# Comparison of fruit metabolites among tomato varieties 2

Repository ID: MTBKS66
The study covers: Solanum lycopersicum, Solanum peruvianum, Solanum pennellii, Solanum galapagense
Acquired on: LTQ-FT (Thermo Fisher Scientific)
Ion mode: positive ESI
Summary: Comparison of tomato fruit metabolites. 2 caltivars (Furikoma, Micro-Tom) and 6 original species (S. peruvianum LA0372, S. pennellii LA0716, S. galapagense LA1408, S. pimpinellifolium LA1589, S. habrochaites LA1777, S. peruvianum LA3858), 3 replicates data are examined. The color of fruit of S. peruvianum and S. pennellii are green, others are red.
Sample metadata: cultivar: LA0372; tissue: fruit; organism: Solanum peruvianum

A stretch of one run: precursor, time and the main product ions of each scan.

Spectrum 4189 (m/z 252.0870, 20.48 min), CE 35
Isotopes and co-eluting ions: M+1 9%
strong (>30%): 134.0791 234.1498
weak (<5%): 88.0471 116.0839 206.0541 207.1778

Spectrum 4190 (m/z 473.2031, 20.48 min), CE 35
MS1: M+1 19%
strong (>30%): 225.0554 455.0761
medium (5-30%): 207.1617 247.2839 311.2174 427.0613 437.2574
weak (<5%): 231.0635 384.2761 429.2758

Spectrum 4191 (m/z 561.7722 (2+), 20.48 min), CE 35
strong (>30%): 255.2104 474.4520 524.9716 533.3764 543.1274 544.3858
medium (5-30%): 399.2325 400.2958 531.3787 767.4797

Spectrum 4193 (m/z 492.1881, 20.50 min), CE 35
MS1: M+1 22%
strong (>30%): 431.3266 432.3644 474.3861
medium (5-30%): 294.3172 330.0991 413.2381 430.3546 456.2740 472.5682 473.6813

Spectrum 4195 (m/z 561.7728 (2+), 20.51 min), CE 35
strong (>30%): 399.2733 400.2905 474.2543 533.4724 543.3177 544.5518 711.8066
medium (5-30%): 423.5631 465.3907 474.9686

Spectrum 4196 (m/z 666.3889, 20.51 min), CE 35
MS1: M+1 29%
strong (>30%): 606.3497
medium (5-30%): 648.3592
weak (<5%): 255.1859 273.2943 435.3007 507.2520 519.3262 545.3232 577.1901 588.4514

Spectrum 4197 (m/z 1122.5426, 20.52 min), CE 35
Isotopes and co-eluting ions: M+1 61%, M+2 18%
strong (>30%): 1062.3960
medium (5-30%): 444.3569 606.2991 930.4825 990.2301 1104.4017
weak (<5%): 426.4300 486.2303 504.4102 972.4263

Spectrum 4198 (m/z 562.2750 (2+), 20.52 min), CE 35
strong (>30%): 475.0587 533.4911 544.2795 548.7917
medium (5-30%): 255.3190 367.8055 400.2522 545.0056 553.8229 856.4514

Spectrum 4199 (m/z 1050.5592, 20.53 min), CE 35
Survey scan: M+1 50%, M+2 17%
strong (>30%): 1032.4502
medium (5-30%): 414.3753 576.4108
weak (<5%): 396.4845 432.3109 594.4860 870.4893 888.4266 900.5190 918.4670

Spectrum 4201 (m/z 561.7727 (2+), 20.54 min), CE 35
strong (>30%): 274.6085 399.2919 474.3594 543.2712
medium (5-30%): 255.0726 256.3477 273.3658 381.4563 483.4769 535.7333

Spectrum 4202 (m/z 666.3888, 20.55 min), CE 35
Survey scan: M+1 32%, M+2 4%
strong (>30%): 606.3463
medium (5-30%): 648.3509
weak (<5%): 255.1730 273.2361 435.3140 507.2556 519.3751 545.2816 577.2468 588.4407

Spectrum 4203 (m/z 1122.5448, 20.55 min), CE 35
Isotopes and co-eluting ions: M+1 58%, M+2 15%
strong (>30%): 444.2708 1062.3782
medium (5-30%): 504.3872 606.4167 930.4521 1104.3864
weak (<5%): 426.2619 486.2974 972.4274 990.3640

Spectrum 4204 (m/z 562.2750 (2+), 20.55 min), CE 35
strong (>30%): 399.4273 400.4333 474.9296 533.4326 542.0245 544.2032
medium (5-30%): 300.2350 398.3916 526.5178 545.3412

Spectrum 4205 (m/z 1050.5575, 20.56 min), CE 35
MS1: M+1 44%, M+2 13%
strong (>30%): 1032.5212
medium (5-30%): 414.3775 576.3918
weak (<5%): 432.3025 594.3612 888.4302 900.4360 918.4738

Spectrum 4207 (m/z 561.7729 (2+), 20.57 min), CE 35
strong (>30%): 399.5164 544.2827
medium (5-30%): 230.2681 255.3542 256.2870 398.5937 432.4465 474.6432 512.1004 543.0464

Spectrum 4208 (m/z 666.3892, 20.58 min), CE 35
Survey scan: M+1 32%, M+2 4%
strong (>30%): 606.2964
medium (5-30%): 648.4576
weak (<5%): 255.2641 273.2564 435.2817 545.3847 577.2281 588.4679

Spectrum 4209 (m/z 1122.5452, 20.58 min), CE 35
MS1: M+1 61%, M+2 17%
strong (>30%): 1062.3739
medium (5-30%): 444.2965 504.3749 606.4468 930.3170 1104.4281
weak (<5%): 426.4370 900.4431 972.4521 990.4110

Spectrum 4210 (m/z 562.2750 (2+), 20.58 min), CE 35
strong (>30%): 399.3738 474.4933 533.4499 544.3814 548.8763 768.6041
medium (5-30%): 255.2921 432.2974 484.3784 856.6118

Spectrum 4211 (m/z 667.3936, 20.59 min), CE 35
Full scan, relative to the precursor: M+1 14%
strong (>30%): 607.2949
medium (5-30%): 649.3881
weak (<5%): 436.3297 508.1058 520.2973 578.2125 589.4208

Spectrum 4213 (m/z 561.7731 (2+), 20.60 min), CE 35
strong (>30%): 255.1228 398.4509 399.4098 432.0103 474.9356 543.3201
medium (5-30%): 286.2573 485.9465 533.4138 553.4374

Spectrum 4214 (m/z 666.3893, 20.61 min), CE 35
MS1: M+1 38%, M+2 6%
strong (>30%): 606.3586
medium (5-30%): 648.2731
weak (<5%): 255.1307 273.3196 435.3028 519.3749 545.2787 577.1387

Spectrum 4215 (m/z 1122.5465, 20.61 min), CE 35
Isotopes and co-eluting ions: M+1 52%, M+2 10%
strong (>30%): 444.4296 1062.3940
medium (5-30%): 606.4114 930.4017 990.4158 1104.4143
weak (<5%): 426.4097 504.3698 900.4307 972.4744

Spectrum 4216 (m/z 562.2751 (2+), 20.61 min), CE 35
strong (>30%): 400.1716 474.7485 475.5728 533.4347 544.1658 548.5831 553.3705
medium (5-30%): 508.2791 509.6810 526.6403

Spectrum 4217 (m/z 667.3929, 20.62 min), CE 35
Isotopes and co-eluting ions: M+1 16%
strong (>30%): 607.4039
medium (5-30%): 606.7951 649.3536
weak (<5%): 435.3205 436.2697 508.3329 520.2748 546.3491 578.3228 589.4270

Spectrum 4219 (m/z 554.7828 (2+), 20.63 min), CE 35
strong (>30%): 489.8696 518.2626 536.2033 540.1910
medium (5-30%): 474.7225 482.2822 500.1918 537.1242 546.0105 691.9329

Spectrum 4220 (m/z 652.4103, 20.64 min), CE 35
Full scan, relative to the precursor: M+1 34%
strong (>30%): 592.4048
medium (5-30%): 545.3647 574.3666 634.3697

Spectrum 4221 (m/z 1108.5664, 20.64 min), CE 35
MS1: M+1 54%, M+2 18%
strong (>30%): 1048.4114
medium (5-30%): 1030.4567 1090.4357
weak (<5%): 412.3878 430.3354 1001.3215

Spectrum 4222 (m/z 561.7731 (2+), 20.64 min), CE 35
strong (>30%): 432.2026 474.5646
medium (5-30%): 286.1589 399.1057 400.2686 431.1033 524.4345 533.3541 543.1734 544.2452

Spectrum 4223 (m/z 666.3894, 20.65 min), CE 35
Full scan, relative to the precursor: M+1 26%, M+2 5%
strong (>30%): 606.3146
medium (5-30%): 648.3129
weak (<5%): 255.2804 273.2502 435.2463 519.2573 545.3433 577.2276 588.3735

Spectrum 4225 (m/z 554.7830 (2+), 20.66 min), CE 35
strong (>30%): 382.9991 482.4169 500.2355 518.2378 534.5672 536.2833 540.2744 633.0081 691.5391
medium (5-30%): 668.4617

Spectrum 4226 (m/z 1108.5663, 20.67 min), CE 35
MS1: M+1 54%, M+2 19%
strong (>30%): 1048.4095
medium (5-30%): 1030.3994 1090.3781
weak (<5%): 412.3645 430.2904 574.4377 1001.4631

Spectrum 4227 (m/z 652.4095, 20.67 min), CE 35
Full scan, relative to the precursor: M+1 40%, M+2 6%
strong (>30%): 592.3974
medium (5-30%): 545.3385 574.4054 634.3364
weak (<5%): 435.2397

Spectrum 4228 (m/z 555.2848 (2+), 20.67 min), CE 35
strong (>30%): 394.3775 465.8705 482.7596 537.3095 538.2672 540.2602
medium (5-30%): 384.3535 395.2766 461.3617 546.3896

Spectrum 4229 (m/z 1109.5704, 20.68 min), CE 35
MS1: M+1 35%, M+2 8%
strong (>30%): 1049.4287
medium (5-30%): 1031.5879 1091.5300
weak (<5%): 412.2695 1002.4591 1030.9481

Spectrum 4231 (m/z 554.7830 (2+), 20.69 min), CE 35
strong (>30%): 518.2252 536.2610 537.2986 538.4022 691.6985
medium (5-30%): 394.8023 468.8668 474.6917 500.3198 539.5696

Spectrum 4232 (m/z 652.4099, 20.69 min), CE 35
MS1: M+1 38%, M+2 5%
strong (>30%): 592.3797
medium (5-30%): 545.3653 574.4030 634.3810
weak (<5%): 435.2580 563.2411

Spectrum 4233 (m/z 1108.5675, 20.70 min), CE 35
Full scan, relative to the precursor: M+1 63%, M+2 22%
strong (>30%): 1048.4465
medium (5-30%): 1030.3778 1090.4005
weak (<5%): 412.3296 430.4082 1001.4000

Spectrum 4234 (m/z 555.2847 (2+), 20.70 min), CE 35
strong (>30%): 394.6488 501.1938 505.8226 537.0585 538.3513 540.4807
medium (5-30%): 474.1495 685.3373 750.7187 765.2651

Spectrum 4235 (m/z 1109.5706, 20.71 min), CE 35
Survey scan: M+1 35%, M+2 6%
strong (>30%): 1049.5087
medium (5-30%): 1031.5708 1048.7688 1091.3975
weak (<5%): 1002.4880

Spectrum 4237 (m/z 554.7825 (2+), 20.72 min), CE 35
strong (>30%): 518.2914 536.2780 548.2291
medium (5-30%): 230.1868 393.4734 482.0808 500.3818 532.9671 542.8712 747.3577

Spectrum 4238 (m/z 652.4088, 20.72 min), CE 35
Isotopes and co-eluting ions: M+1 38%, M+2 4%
strong (>30%): 592.3552
medium (5-30%): 574.4167 634.3738
weak (<5%): 435.2859 545.2527

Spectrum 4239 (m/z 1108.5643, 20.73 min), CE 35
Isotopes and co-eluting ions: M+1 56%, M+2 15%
strong (>30%): 1048.4576
medium (5-30%): 1030.4341 1090.4956
weak (<5%): 430.4785 1001.4128

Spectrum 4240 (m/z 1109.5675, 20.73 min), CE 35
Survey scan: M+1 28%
strong (>30%): 1049.5154
medium (5-30%): 1031.4628 1048.6947 1091.3662
weak (<5%): 917.3568 1002.4530

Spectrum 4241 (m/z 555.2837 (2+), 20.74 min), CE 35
strong (>30%): 537.1704
medium (5-30%): 294.3684 307.2111 393.2032 406.8521 518.8314 519.4548 538.3265 543.5069 693.9850

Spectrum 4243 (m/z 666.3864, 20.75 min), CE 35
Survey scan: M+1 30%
strong (>30%): 606.3687
medium (5-30%): 648.3249
weak (<5%): 273.2988 435.2260 507.3033 519.3294 545.3923 577.1462 588.4302

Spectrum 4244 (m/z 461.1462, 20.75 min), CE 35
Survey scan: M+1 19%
strong (>30%): 284.2124 443.2971
medium (5-30%): 273.3072 323.2393 339.3193 371.1853 400.8214 428.9908 442.0775 451.7859

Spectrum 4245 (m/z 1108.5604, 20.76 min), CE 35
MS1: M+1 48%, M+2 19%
strong (>30%): 1048.4744
medium (5-30%): 1030.4583 1090.4124
weak (<5%): 383.4106 412.3961 430.3359 574.4213 1001.3539

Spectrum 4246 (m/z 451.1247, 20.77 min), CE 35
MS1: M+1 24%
strong (>30%): 289.1485 433.4156
medium (5-30%): 206.9394 326.9867 336.2451 345.3900 348.1693 391.2009 423.0428 432.7476

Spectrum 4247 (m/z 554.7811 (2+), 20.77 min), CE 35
strong (>30%): 518.2488 536.3015
medium (5-30%): 392.2125 467.5266 482.0923 537.3835 538.2722 542.7089 632.6833 691.3815

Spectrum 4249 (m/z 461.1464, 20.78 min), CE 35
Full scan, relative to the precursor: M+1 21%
strong (>30%): 442.4712 443.2843
medium (5-30%): 165.0289 213.0188 283.9238 325.2227 371.1129 425.2408 429.3873 451.7166

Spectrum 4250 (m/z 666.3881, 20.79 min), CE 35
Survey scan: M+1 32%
strong (>30%): 606.3173
medium (5-30%): 648.4266
weak (<5%): 255.2978 273.3213 435.1592 507.2769 519.2305 545.2673 577.2658

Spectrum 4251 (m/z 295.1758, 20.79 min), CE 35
strong (>30%): 145.1235 162.9878 240.8286 250.1548 259.0173 277.2118
medium (5-30%): 127.1119 132.9486 249.1893 267.1444

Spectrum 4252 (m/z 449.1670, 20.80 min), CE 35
strong (>30%): 249.9436 319.2805 389.3871 421.3923 430.2353 431.2003
medium (5-30%): 327.2690 358.8553 387.2377 403.7714

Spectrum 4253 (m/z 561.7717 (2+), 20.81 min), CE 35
strong (>30%): 474.4839 525.2025 533.4588 543.0409 544.1738
medium (5-30%): 413.9730 486.1287 493.9932 506.9234 514.7636

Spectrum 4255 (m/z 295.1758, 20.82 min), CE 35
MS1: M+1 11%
strong (>30%): 115.1162 145.0656 163.0391 241.0336 250.1306 259.1042 277.0829
medium (5-30%): 84.9476 126.9847 249.1497

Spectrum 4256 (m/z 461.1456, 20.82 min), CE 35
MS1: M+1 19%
strong (>30%): 314.2523 442.2472 443.2014
medium (5-30%): 273.2181 283.1345 289.2523 363.0480 403.9206 425.3351 451.6562

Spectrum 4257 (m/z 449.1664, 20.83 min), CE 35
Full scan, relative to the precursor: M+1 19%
strong (>30%): 417.4077 430.3741 431.3825
medium (5-30%): 183.1136 273.2259 286.9645 311.1608 346.2807 403.0783 433.3205

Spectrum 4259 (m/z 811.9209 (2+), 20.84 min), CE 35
strong (>30%): 680.9163 737.1270
medium (5-30%): 666.9562 680.1754 723.3907 728.6670 737.9755 788.9198 1165.5321 1166.4847

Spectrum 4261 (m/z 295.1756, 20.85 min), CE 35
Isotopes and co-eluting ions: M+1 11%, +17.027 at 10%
strong (>30%): 97.0737 115.0869 145.0985 162.9446 240.8321 250.1764 258.9128 277.1208
medium (5-30%): 127.1405 249.3009

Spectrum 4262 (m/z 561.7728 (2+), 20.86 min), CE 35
strong (>30%): 399.0876 474.2741 525.2416 533.3747 543.1017 544.1917
medium (5-30%): 400.4726 465.1202 474.9423 480.3762

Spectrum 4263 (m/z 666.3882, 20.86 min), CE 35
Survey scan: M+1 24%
strong (>30%): 606.3505
medium (5-30%): 648.2863
weak (<5%): 255.2062 273.2988 435.2349 507.3434 519.3303 545.3795 577.3026 588.3163

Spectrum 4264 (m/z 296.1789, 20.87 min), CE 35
strong (>30%): 115.0852 250.0865 251.1545 259.9487 277.9825 279.2540 286.9695
medium (5-30%): 193.9850 240.2477 254.2520

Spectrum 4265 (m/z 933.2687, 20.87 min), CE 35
strong (>30%): 317.1390 771.0670
medium (5-30%): 302.2066 479.1177
weak (<5%): 461.0432 625.2573 914.5636

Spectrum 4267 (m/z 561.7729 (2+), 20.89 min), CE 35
strong (>30%): 399.3295 474.4495 512.4666 533.3940 543.1545 544.3514
medium (5-30%): 387.2360 530.7945 546.3039 856.4763

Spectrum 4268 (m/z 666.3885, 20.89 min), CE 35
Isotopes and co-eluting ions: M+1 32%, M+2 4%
strong (>30%): 606.3149
medium (5-30%): 648.4184
weak (<5%): 255.1683 273.2950 435.2966 507.2946 519.2399 545.2825 577.2437 588.3764

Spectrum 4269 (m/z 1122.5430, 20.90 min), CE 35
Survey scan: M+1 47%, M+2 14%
strong (>30%): 1062.4578
medium (5-30%): 444.4439 606.3685 930.3468 1104.4880
weak (<5%): 426.3515 504.2990 666.3302 900.3682 990.3300

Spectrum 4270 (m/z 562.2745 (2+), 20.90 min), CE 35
strong (>30%): 400.4483 474.6653 512.7770 533.3633 534.0694 544.1759 548.9622
medium (5-30%): 531.4506 553.4219 768.5959

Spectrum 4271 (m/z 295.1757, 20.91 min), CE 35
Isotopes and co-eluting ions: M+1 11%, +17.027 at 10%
strong (>30%): 115.1084 145.1098 163.0161 240.9332 259.0616
medium (5-30%): 97.1151 126.9850 222.9658 239.9353 277.0223

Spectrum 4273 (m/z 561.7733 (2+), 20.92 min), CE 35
strong (>30%): 275.1104 379.1702 399.3511 423.0776 435.3633 465.4351 520.6238 543.3884 544.3716 709.9240

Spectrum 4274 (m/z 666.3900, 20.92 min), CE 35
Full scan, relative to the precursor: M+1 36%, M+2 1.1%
strong (>30%): 606.3015
medium (5-30%): 648.3892
weak (<5%): 255.2771 273.3041 435.2526 507.2890 519.2536 545.2696 577.2950

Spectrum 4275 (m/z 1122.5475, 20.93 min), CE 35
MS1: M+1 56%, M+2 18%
strong (>30%): 1062.3486
medium (5-30%): 444.4283 504.2328 606.3424 930.3800 990.3359 1104.4573
weak (<5%): 426.3820 486.3761 666.4114

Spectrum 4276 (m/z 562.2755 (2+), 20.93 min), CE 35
strong (>30%): 371.9973 400.3166 435.1716 530.4438 544.4149
medium (5-30%): 173.0520 273.2498 382.5388 471.9234 570.2547

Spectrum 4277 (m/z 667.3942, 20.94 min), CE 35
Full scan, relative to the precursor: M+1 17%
strong (>30%): 607.3867
medium (5-30%): 606.6129 649.2834
weak (<5%): 273.2285 436.2584 508.1817 520.3530 546.3215 578.2726 589.2744

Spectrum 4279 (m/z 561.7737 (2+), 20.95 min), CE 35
strong (>30%): 392.8943 399.4551 533.4973 543.3446 544.2433
medium (5-30%): 325.4058 351.2292 397.3074 433.1599 450.8146

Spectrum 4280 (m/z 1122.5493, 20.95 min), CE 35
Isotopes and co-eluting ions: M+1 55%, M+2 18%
strong (>30%): 1062.3921
medium (5-30%): 444.3491 504.2639 606.2877 930.4585 990.4368 1104.5103
weak (<5%): 426.2727 900.4272 972.4354

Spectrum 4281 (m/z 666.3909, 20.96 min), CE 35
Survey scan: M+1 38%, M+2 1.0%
strong (>30%): 606.3445
medium (5-30%): 648.2887
weak (<5%): 255.1664 273.3180 435.3599 507.2496 519.3771 545.3931 577.2034 588.3311

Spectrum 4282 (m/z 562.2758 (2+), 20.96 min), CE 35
strong (>30%): 193.1462 533.4592 544.5071
medium (5-30%): 168.4701 255.0716 273.5647 337.6699 357.3408 399.5145 490.2382

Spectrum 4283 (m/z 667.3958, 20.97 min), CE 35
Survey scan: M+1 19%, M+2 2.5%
strong (>30%): 607.3920
medium (5-30%): 606.6726 649.3781
weak (<5%): 274.3176 436.3414 445.0833 508.2971 520.3576 546.3620 578.3720

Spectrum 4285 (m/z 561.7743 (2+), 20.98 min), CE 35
strong (>30%): 509.3797 530.3542 531.5437 543.3682 544.2169
medium (5-30%): 256.2785 399.3459 525.6243 533.9811 669.3118

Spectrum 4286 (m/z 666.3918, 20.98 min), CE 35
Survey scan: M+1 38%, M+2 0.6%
strong (>30%): 606.3669
medium (5-30%): 648.3600
weak (<5%): 255.1834 273.2459 435.3381 507.3351 519.2122 545.3234 577.2680 588.2941

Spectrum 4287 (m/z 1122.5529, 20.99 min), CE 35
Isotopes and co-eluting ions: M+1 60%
strong (>30%): 444.3480 1062.3828
medium (5-30%): 426.3197 504.3797 606.3776 930.2972 990.4779 1104.3916
weak (<5%): 486.3577 972.4414

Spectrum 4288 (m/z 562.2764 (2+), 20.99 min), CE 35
strong (>30%): 474.5133 544.4212 856.3757
medium (5-30%): 161.1917 273.2606 475.1792 496.0797 533.2948 553.4839 711.4494

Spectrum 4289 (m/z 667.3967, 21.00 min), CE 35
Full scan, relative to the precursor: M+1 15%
strong (>30%): 607.3182
medium (5-30%): 649.3350
weak (<5%): 273.2758 274.3433 436.3000 508.3599 520.2067 546.3383 578.3126 589.4318

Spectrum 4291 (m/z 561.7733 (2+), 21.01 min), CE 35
strong (>30%): 399.2638 474.3162 543.3174
medium (5-30%): 295.1503 385.4053 489.3288 544.3825 549.9258 798.0934 856.4917

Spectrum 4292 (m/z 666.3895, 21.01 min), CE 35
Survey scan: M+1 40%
strong (>30%): 606.3137
medium (5-30%): 648.4537
weak (<5%): 255.2389 273.2994 435.2725 507.1629 519.2559 545.2184 577.2624 588.3824

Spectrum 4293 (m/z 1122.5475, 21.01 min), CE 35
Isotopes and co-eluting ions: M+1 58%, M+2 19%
strong (>30%): 444.4310 1062.3894
medium (5-30%): 426.2370 606.3426 930.3286 990.3645 1104.5667
weak (<5%): 486.2799 504.4064 666.4052

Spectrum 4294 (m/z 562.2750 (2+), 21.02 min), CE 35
strong (>30%): 474.9763 533.2502 533.9188 544.2266 548.7635 553.6570
medium (5-30%): 516.7870 526.3627 531.2939 606.3439

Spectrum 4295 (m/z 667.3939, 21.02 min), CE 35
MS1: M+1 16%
strong (>30%): 606.8174 607.4893
medium (5-30%): 649.4238
weak (<5%): 274.2229 435.3521 508.2833 520.3292 546.2654 578.2714 589.1878

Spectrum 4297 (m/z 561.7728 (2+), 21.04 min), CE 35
strong (>30%): 398.8584 425.3737 432.4537 474.3795 533.4732 543.3502 544.3622 549.5411
medium (5-30%): 525.8948 531.6921

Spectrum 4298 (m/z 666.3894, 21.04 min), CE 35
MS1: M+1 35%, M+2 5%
strong (>30%): 606.3016
medium (5-30%): 648.3507
weak (<5%): 255.2739 273.3116 435.2425 507.2468 519.2830 545.2476 577.2347 588.4520

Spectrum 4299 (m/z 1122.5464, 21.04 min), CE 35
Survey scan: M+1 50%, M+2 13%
strong (>30%): 1062.4003
medium (5-30%): 426.3604 444.2780 504.2741 606.3901 930.3828 990.2773 1104.4020
weak (<5%): 666.3658 972.4072

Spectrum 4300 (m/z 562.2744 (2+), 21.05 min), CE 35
strong (>30%): 474.7885 531.7230 533.2563 544.2695 549.7939 712.4379
medium (5-30%): 465.8008 543.4966 548.7338 553.6099

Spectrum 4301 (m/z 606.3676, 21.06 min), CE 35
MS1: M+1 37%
strong (>30%): 255.2849 273.2458
medium (5-30%): 408.3270 426.3726 435.2571 444.4422 588.3211
weak (<5%): 173.1451 199.2087 395.1871

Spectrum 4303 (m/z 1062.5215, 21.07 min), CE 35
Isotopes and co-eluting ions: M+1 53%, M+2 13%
strong (>30%): 444.3016 606.4153 930.4384
medium (5-30%): 426.3266 768.4251 900.4594
weak (<5%): 408.3372 588.4159 738.5067 1044.1230

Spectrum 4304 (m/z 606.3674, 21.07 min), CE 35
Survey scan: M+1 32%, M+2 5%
strong (>30%): 273.2523 435.2011 588.3340
medium (5-30%): 173.0388 213.1064 227.2080 395.2889 408.3607 426.2822 444.3948

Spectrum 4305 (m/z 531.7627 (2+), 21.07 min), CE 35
strong (>30%): 293.3089 485.0607 513.1705
medium (5-30%): 230.8811 347.0759 466.9742 486.0740 495.3400 514.3559 550.7547

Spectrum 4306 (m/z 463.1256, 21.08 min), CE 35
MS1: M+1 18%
strong (>30%): 444.3321 445.4243
medium (5-30%): 315.2359 316.1698 387.2712 388.2545 427.5050
weak (<5%): 301.0473 307.2057 373.3625

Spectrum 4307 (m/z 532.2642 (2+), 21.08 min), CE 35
strong (>30%): 486.0549 514.3586 523.7105
medium (5-30%): 293.3444 294.2645 348.3082 403.0806 450.8400 468.0421 513.1909

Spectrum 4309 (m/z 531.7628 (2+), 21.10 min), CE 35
strong (>30%): 293.1721 485.0352 486.1248 513.2363
medium (5-30%): 222.1736 365.6779 369.1439 450.3248 477.1783 495.2385

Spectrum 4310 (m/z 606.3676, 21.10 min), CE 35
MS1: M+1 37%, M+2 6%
strong (>30%): 255.2625 273.2823
medium (5-30%): 395.0894 426.4112 435.0682 444.3477 588.3179
weak (<5%): 173.1169 408.3873 545.0405
